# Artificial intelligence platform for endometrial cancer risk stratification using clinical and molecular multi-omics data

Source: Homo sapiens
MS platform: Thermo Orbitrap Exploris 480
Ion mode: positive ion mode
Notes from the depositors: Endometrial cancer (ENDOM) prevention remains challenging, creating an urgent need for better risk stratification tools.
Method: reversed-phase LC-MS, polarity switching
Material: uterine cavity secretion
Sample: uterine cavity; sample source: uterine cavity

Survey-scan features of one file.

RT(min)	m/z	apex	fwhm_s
0.65	603.050	1.1e6	3
0.65	664.997	1.1e6	3
0.65	220.942	1.0e6	3
0.65	505.074	8.6e5	3
0.65	622.939	8.5e5	3
0.66	818.977	4.9e6	2
0.66	736.973	4.5e6	3
0.66	572.966	4.4e6	3
0.66	654.970	4.2e6	2
0.66	900.979	3.6e6	3
0.66	752.945	3.4e6	2
0.66	177.061	3.1e6	5
0.66	588.940	2.9e6	3
0.66	371.057	2.5e6	3
0.66	207.051	2.0e6	5
0.66	155.068	1.1e6	9
0.67	490.963	7.8e6	3
0.67	164.930	7.8e6	3
0.67	408.960	6.3e6	2
0.67	548.923	3.0e6	3
0.67	410.957	2.2e6	3
0.67	524.878	2.2e6	3
0.67	630.926	1.8e6	3
0.68	214.006	9.7e6	7
0.68	262.926	7.8e6	5
0.68	271.965	6.5e6	7
0.68	207.972	6.1e6	10
0.68	420.827	4.5e6	3
0.68	276.902	3.8e6	5
0.68	287.939	3.4e6	9
0.68	418.830	3.2e6	3
0.68	200.041	2.6e6	5
0.68	198.974	2.4e6	3
0.68	229.980	2.2e6	9
0.68	162.951	2.0e6	5
0.68	422.824	1.9e6	3
0.68	224.904	1.7e6	3
0.68	289.936	1.6e6	9
0.68	500.834	1.5e6	3
0.68	518.805	1.5e6	4
0.68	516.807	1.5e6	4
0.68	378.842	1.4e6	5
0.68	265.931	1.3e6	9
0.68	329.923	1.2e6	5
0.68	578.760	1.2e6	3
0.68	560.789	1.2e6	3
0.68	562.786	1.1e6	3
0.68	618.748	1.1e6	3
0.68	196.878	9.1e5	9
0.68	339.863	8.5e5	7
0.68	620.745	8.3e5	3
0.69	220.910	1.3e7	3
0.69	98.919	1.1e7	4
0.69	236.884	9.6e6	3
0.69	222.907	8.2e6	3
0.69	238.881	7.0e6	3
0.69	436.801	4.3e6	3
0.69	221.019	3.9e6	4
0.69	412.756	3.7e6	3
0.69	252.858	3.3e6	4
0.69	278.869	3.2e6	3
0.69	272.795	3.2e6	2
0.69	280.866	3.0e6	3
0.69	196.865	3.0e6	3
0.69	470.715	2.9e6	2
0.69	434.804	2.8e6	4
0.69	254.855	2.5e6	4
0.69	296.839	2.3e6	3
0.69	116.891	2.2e6	4
0.69	438.798	2.2e6	3
0.69	478.785	2.1e6	3
0.69	228.037	2.1e6	6
0.69	178.946	2.1e6	5
0.69	270.798	2.0e6	3
0.69	294.842	1.9e6	3
0.69	496.757	1.8e6	3
0.69	452.775	1.8e6	4
0.69	530.672	1.7e6	2
0.69	430.728	1.7e6	2
0.69	298.064	1.7e6	3
0.69	576.763	1.7e6	3
0.69	448.668	1.7e6	3
0.69	288.769	1.6e6	3
0.69	240.878	1.6e6	3
0.69	285.903	1.6e6	8
0.69	362.868	1.6e6	3
0.69	354.798	1.5e6	3
0.69	450.778	1.5e6	3
0.69	610.677	1.4e6	3
0.69	138.906	1.4e6	3
0.69	212.839	1.4e6	3
0.69	218.100	1.4e6	4
0.69	268.832	1.3e6	4
0.69	426.733	1.3e6	3
0.69	214.836	1.3e6	2
0.69	135.977	1.3e6	5
0.69	194.920	1.3e6	9
0.69	476.788	1.2e6	3
0.69	286.772	1.2e6	3
0.69	634.720	1.2e6	3
0.69	360.871	1.2e6	5
0.69	376.845	1.1e6	4
0.69	626.650	1.1e6	3
0.69	323.889	1.1e6	7
0.69	84.911	1.1e6	11
0.69	285.996	1.1e6	8
0.69	270.829	1.1e6	3
0.69	352.801	1.0e6	3
0.69	592.737	1.0e6	3
0.69	459.777	1.0e6	4
0.69	454.772	9.9e5	3
0.69	100.917	9.7e5	5
0.69	140.903	9.6e5	2
0.69	508.737	9.5e5	3
0.69	574.766	8.6e5	3
0.69	345.898	8.5e5	3
0.69	417.794	8.2e5	3
0.69	520.802	8.2e5	4
0.69	461.776	8.1e5	6
0.69	281.905	8.0e5	9
0.70	301.877	1.8e6	3
0.70	287.901	1.6e6	6
0.70	361.833	1.6e6	3
0.70	343.862	1.4e6	3
0.70	303.874	1.3e6	4
0.70	345.859	1.3e6	7
0.70	227.945	1.2e6	5
0.70	243.919	1.2e6	3
0.70	476.819	1.1e6	4
0.70	477.750	1.1e6	3
0.70	165.988	1.0e6	5
0.70	168.964	9.4e5	7
0.70	197.101	8.4e5	4
0.70	419.791	8.1e5	5
0.70	318.887	8.0e5	5
0.71	191.040	1.4e7	5
0.71	185.960	1.0e7	6
0.71	207.014	6.0e6	5
0.71	201.934	3.2e6	6
0.71	120.003	2.5e6	5
0.71	309.948	2.2e6	4
0.71	205.068	2.1e6	5
0.71	171.982	1.7e6	4
0.71	150.014	1.6e6	5
0.71	149.993	1.6e6	4
0.71	325.921	1.5e6	4
0.71	333.992	1.5e6	3
0.71	251.989	1.4e6	3
0.71	105.104	1.1e6	3
0.71	177.025	9.3e5	5
0.71	367.906	8.5e5	3
0.72	148.004	8.8e6	9
0.72	200.068	6.6e6	4
0.72	125.021	6.0e6	4
0.72	169.058	5.2e6	9
0.72	225.035	4.5e6	6
0.72	175.058	4.1e6	5
0.72	164.029	3.8e6	4
0.72	134.019	3.4e6	5
0.72	221.186	3.0e6	3
0.72	246.095	2.2e6	3
0.72	257.148	2.2e6	3
0.72	180.003	1.9e6	4
0.72	74.097	1.4e6	4
0.72	262.069	1.3e6	3
0.72	197.981	1.2e6	6
0.72	332.039	1.1e6	7
0.72	140.995	1.1e6	3
0.72	201.964	1.0e6	15
0.72	222.988	9.9e5	5
0.72	361.003	9.7e5	8
0.72	354.077	9.2e5	15
0.72	220.067	8.9e5	3
0.72	338.050	7.9e5	7
0.73	176.041	1.3e7	3
0.73	381.079	1.1e7	7
0.73	160.035	8.7e6	3
0.73	83.022	5.2e6	4
0.73	192.015	4.5e6	3
0.73	223.946	3.4e6	11
0.73	151.048	2.6e6	9
0.73	176.008	1.9e6	3
0.73	172.884	1.6e6	5
0.73	137.071	1.6e6	4
0.73	207.998	1.5e6	10
0.73	267.046	1.4e6	3
0.73	142.047	8.4e5	5
0.75	152.022	8.0e6	3
0.75	115.037	7.7e6	2
0.75	407.116	2.0e6	3
0.75	185.042	1.8e6	8
0.75	172.031	1.7e6	3
0.75	173.042	1.4e6	4
0.75	423.064	1.2e6	5
0.75	233.063	8.0e5	5
0.76	543.132	1.3e7	5
0.76	192.024	6.2e6	11
0.76	260.053	3.5e6	5
0.76	203.150	3.4e6	3
0.76	185.990	2.6e6	11
